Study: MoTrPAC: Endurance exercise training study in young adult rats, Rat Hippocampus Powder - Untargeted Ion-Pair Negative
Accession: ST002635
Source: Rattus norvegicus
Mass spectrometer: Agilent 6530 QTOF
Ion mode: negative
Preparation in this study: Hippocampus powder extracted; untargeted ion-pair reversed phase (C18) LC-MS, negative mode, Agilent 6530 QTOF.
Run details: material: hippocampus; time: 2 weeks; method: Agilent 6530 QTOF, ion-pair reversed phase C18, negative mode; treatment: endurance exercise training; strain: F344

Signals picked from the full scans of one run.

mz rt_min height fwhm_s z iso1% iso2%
499.067 2.20 1.2e3 15 - - -
492.238 2.20 1.1e3 5 - - -
333.143 2.22 3.1e3 8 - - -
530.189 2.22 2.2e3 7 - - -
568.224 2.22 2.1e3 7 - - -
497.154 2.22 1.5e3 7 - - -
236.004 2.22 1.5e3 8 - - -
639.297 2.22 1.4e3 4 - - -
573.135 2.22 1.4e3 9 - - -
683.261 2.22 1.1e3 6 - - -
448.196 2.22 1.1e3 5 - - -
480.202 2.23 2.9e3 6 - - -
365.167 2.23 2.6e3 7 - - -
491.134 2.23 2.6e3 10 - - -
415.147 2.23 1.9e3 7 - - -
644.209 2.23 1.5e3 7 - - -
628.044 2.25 1.6e3 19 - - -
705.134 2.25 1.3e3 10 - - -
550.056 2.25 1.3e3 8 - - -
325.042 2.27 1.7e3 8 - - -
376.098 2.27 1.6e3 22 - - -
552.058 2.28 2.1e3 26 - - -
464.038 2.28 1.6e3 26 - - -
459.120 2.28 1.5e3 9 - - -
452.083 2.30 3.1e3 15 - - -
710.051 2.30 1.5e3 14 - - -
381.009 2.30 1.4e3 7 - - -
470.056 2.32 2.7e3 23 - - -
605.159 2.32 2.2e3 20 - - -
546.041 2.32 1.9e3 28 - - -
388.052 2.32 1.9e3 17 - - -
528.071 2.32 1.6e3 16 - - -
554.056 2.32 1.6e3 6 - - -
616.088 2.32 1.5e3 16 - - -
465.145 2.32 1.5e3 15 - - -
458.103 2.32 1.4e3 23 - - -
611.176 2.32 1.3e3 13 - - -
523.157 2.33 3.1e3 20 - - -
459.127 2.33 2.5e3 12 - - -
534.085 2.33 2.5e3 12 - - -
